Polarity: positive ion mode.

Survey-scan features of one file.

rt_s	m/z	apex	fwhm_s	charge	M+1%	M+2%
84	197.963	3.0e0	4	-	-	-
84	191.020	2.2e1	6	-	-	-
84	417.975	1.3e1	6	-	-	-
84	134.044	1.0e1	3	-	-	-
84	142.974	4.1e0	3	-	-	-
85	130.972	1.9e1	14	-	-	-
85	123.059	7.1e0	3	-	-	-
85	269.970	3.5e1	5	-	-	-
85	322.084	2.5e1	6	-	-	-
85	152.054	8.1e0	4	-	-	-
85	151.059	7.8e0	3	-	-	-
85	102.095	6.1e0	7	-	-	-
85	337.086	4.1e0	4	-	-	-
86	158.961	3.0e1	3	-	-	-
86	104.056	2.6e1	4	-	-	-
86	320.145	5.1e0	3	-	-	-
86	186.962	1.0e1	5	-	-	-
87	148.057	1.1e1	9	-	-	-
88	115.042	1.1e1	6	-	-	-
88	118.087	7.1e0	3	-	-	-
88	123.055	7.1e0	4	-	-	-
89	170.018	1.7e1	4	-	-	-
89	445.973	1.5e1	3	-	-	-
89	673.182	3.7e1	3	-	-	-
89	643.181	1.4e1	3	-	-	-
89	171.026	5.1e0	5	-	-	-
90	189.123	3.4e1	3	-	-	-
90	175.028	3.3e1	4	-	-	-
90	201.960	2.8e1	7	-	-	-
90	130.054	2.1e1	4	-	-	-
90	116.072	8.1e0	6	-	-	-
90	361.016	4.1e0	4	-	-	-
91	287.976	2.5e1	4	-	-	-
91	248.036	2.2e1	4	-	-	-
91	348.074	3.3e1	3	-	-	-
92	381.089	1.3e1	4	-	-	-
92	114.973	1.2e1	5	-	-	-
93	128.955	2.7e1	4	-	-	-
93	437.959	9.1e0	3	-	-	-
93	193.929	7.1e0	3	-	-	-
93	112.961	7.1e0	4	-	-	-
93	281.049	6.1e0	4	-	-	-
94	139.988	7.1e0	3	-	-	-
94	130.968	3.4e1	5	-	-	-
94	153.047	2.0e1	3	-	-	-
95	117.931	7.1e0	6	-	-	-
95	116.071	6.1e0	3	-	-	-
96	229.979	1.1e1	3	-	-	-
97	104.109	9.5e0	5	-	-	-
97	203.056	3.0e0	6	-	-	-
98	282.218	4.1e0	4	-	-	-
98	308.960	3.0e0	2	-	-	-
99	130.969	3.2e1	13	-	-	-
100	322.589	2.0e1	4	-	-	-
100	201.966	7.1e0	6	-	-	-
100	116.068	7.1e0	4	-	-	-
100	101.037	4.1e0	3	-	-	-
101	143.962	2.0e1	10	-	-	-
102	129.018	9.1e0	10	-	-	-
103	111.004	2.0e0	5	-	-	-
104	127.041	1.0e1	5	-	-	-
104	111.035	4.1e0	4	-	-	-
104	128.952	3.6e1	12	-	-	-
104	102.093	9.1e0	9	-	-	-
104	107.954	5.1e0	6	-	-	-
104	104.107	4.1e0	4	-	-	-
105	130.052	3.4e1	7	-	-	-
105	142.968	7.1e0	5	-	-	-
105	102.014	5.1e0	4	-	-	-
105	148.061	7.1e0	5	-	-	-
105	154.996	6.7e0	5	-	-	-
105	101.962	4.1e0	4	-	-	-
105	288.989	4.1e0	4	-	-	-
106	322.585	2.6e1	3	-	-	-
107	539.134	3.0e0	5	-	-	-
107	143.959	2.1e1	7	-	-	-
108	245.063	5.1e0	3	-	-	-
108	514.130	3.6e1	7	-	-	-
109	142.991	3.0e0	4	-	-	-
109	263.976	3.0e0	6	-	-	-
109	145.936	1.2e1	3	-	-	-
110	258.881	4.1e0	6	-	-	-
110	112.963	1.1e1	4	-	-	-
110	197.923	4.1e0	4	-	-	-
111	383.030	3.0e0	3	-	-	-
112	110.016	6.1e0	3	-	-	-
112	486.125	1.3e1	4	-	-	-
113	130.050	3.5e1	4	-	-	-
113	217.955	3.4e1	4	-	-	-
113	298.569	2.4e1	3	-	-	-
113	143.966	7.1e0	4	-	-	-
113	167.058	6.1e0	4	-	-	-
113	115.972	6.1e0	4	-	-	-
113	200.956	3.0e0	3	-	-	-
114	355.074	3.1e1	4	-	-	-
114	241.164	2.6e1	4	-	-	-
114	189.959	2.4e1	4	-	-	-
114	169.980	3.0e0	4	-	-	-
114	549.233	6.1e0	2	-	-	-
115	186.959	1.7e1	8	-	-	-
116	113.966	3.8e1	22	-	-	-
117	102.126	2.0e0	3	-	-	-
117	476.271	2.0e0	6	-	-	-
118	260.160	3.1e1	3	-	-	-
118	391.264	7.1e0	5	-	-	-
119	139.004	5.1e0	4	-	-	-
119	544.200	4.1e0	4	-	-	-
120	219.137	2.9e1	2	-	-	-
120	112.959	8.1e0	4	-	-	-
120	229.161	2.8e1	4	-	-	-
120	147.041	2.0e0	5	-	-	-
121	114.973	1.3e1	4	-	-	-
121	115.970	8.1e0	5	-	-	-
121	143.957	8.1e0	6	-	-	-
121	153.078	1.0e1	4	-	-	-
121	100.507	8.1e0	6	-	-	-
122	275.893	4.1e0	5	-	-	-
123	116.072	1.4e1	5	-	-	-
123	778.295	3.0e0	5	-	-	-
124	112.965	6.1e0	6	-	-	-
124	169.974	8.1e0	4	-	-	-
125	117.948	9.1e0	4	-	-	-
125	125.970	3.0e0	3	-	-	-
125	209.061	4.6e0	3	-	-	-
125	464.224	4.1e0	3	-	-	-
125	355.108	3.3e0	5	-	-	-
126	261.156	2.3e1	3	-	-	-
126	140.952	4.1e0	6	-	-	-
126	275.986	3.0e0	5	-	-	-
126	158.000	9.5e0	4	-	-	-
127	129.956	3.0e0	3	-	-	-
127	153.025	1.0e1	3	-	-	-
128	114.980	8.1e0	4	-	-	-
128	184.981	7.1e0	4	-	-	-
129	112.959	1.1e1	8	-	-	-
129	275.892	7.1e0	3	-	-	-
129	102.017	6.1e0	5	-	-	-
129	117.939	8.1e0	5	-	-	-
129	126.965	5.1e0	4	-	-	-
129	175.043	3.0e0	7	-	-	-
129	201.959	3.0e0	2	-	-	-
130	111.982	9.1e0	4	-	-	-
130	129.023	4.1e0	4	-	-	-
130	138.980	3.0e0	4	-	-	-
131	115.973	1.2e1	6	-	-	-
133	110.022	5.1e0	3	-	-	-
133	156.976	4.1e0	4	-	-	-
133	236.933	3.8e0	5	-	-	-
134	112.017	7.1e0	16	-	-	-
134	115.964	8.6e0	2	-	-	-
135	462.093	4.1e0	5	-	-	-
135	195.912	3.0e0	4	-	-	-
135	148.054	3.0e0	3	-	-	-
135	133.070	3.0e0	5	-	-	-
135	163.940	3.0e0	4	-	-	-
135	340.017	3.0e0	3	-	-	-
135	130.052	3.0e0	3	-	-	-
136	159.964	7.6e0	3	-	-	-
137	149.030	3.0e0	4	-	-	-
137	102.094	8.1e0	8	-	-	-
138	111.022	2.1e1	15	-	-	-
139	158.003	1.3e1	5	-	-	-
139	117.938	9.1e0	5	-	-	-
139	140.048	7.1e0	4	-	-	-
140	115.966	1.4e1	12	-	-	-
140	112.961	7.4e0	4	-	-	-
141	143.966	1.2e1	4	-	-	-
141	389.226	4.1e0	3	-	-	-
141	142.967	8.6e0	6	-	-	-
142	143.957	1.2e1	5	-	-	-
142	100.510	9.1e0	6	-	-	-
142	221.081	3.0e0	4	-	-	-
142	374.109	2.4e1	4	-	-	-
142	120.086	7.1e0	6	-	-	-
143	159.964	9.1e0	7	-	-	-
143	116.079	4.1e0	4	-	-	-
144	217.159	3.2e1	4	-	-	-
144	182.969	8.1e0	6	-	-	-
146	121.080	1.0e1	3	-	-	-
146	100.509	5.1e0	7	-	-	-
148	111.986	1.2e1	4	-	-	-
148	112.018	7.1e0	7	-	-	-
148	186.961	2.8e1	4	-	-	-
149	210.938	3.0e0	3	-	-	-
150	145.930	1.2e1	5	-	-	-
150	171.989	8.1e0	4	-	-	-
150	208.940	6.1e0	6	-	-	-
151	193.939	9.1e0	3	-	-	-
151	322.095	4.1e0	5	-	-	-
152	158.006	1.4e1	6	-	-	-
153	168.090	2.7e1	4	-	-	-
153	107.048	1.8e1	4	-	-	-
153	102.094	7.1e0	12	-	-	-
153	132.108	4.1e0	4	-	-	-
154	338.108	1.9e1	5	-	-	-
155	188.047	1.1e1	3	-	-	-
155	186.957	2.4e1	4	-	-	-
155	115.963	7.1e0	3	-	-	-
155	116.974	4.6e0	4	-	-	-
156	143.959	1.2e1	5	-	-	-
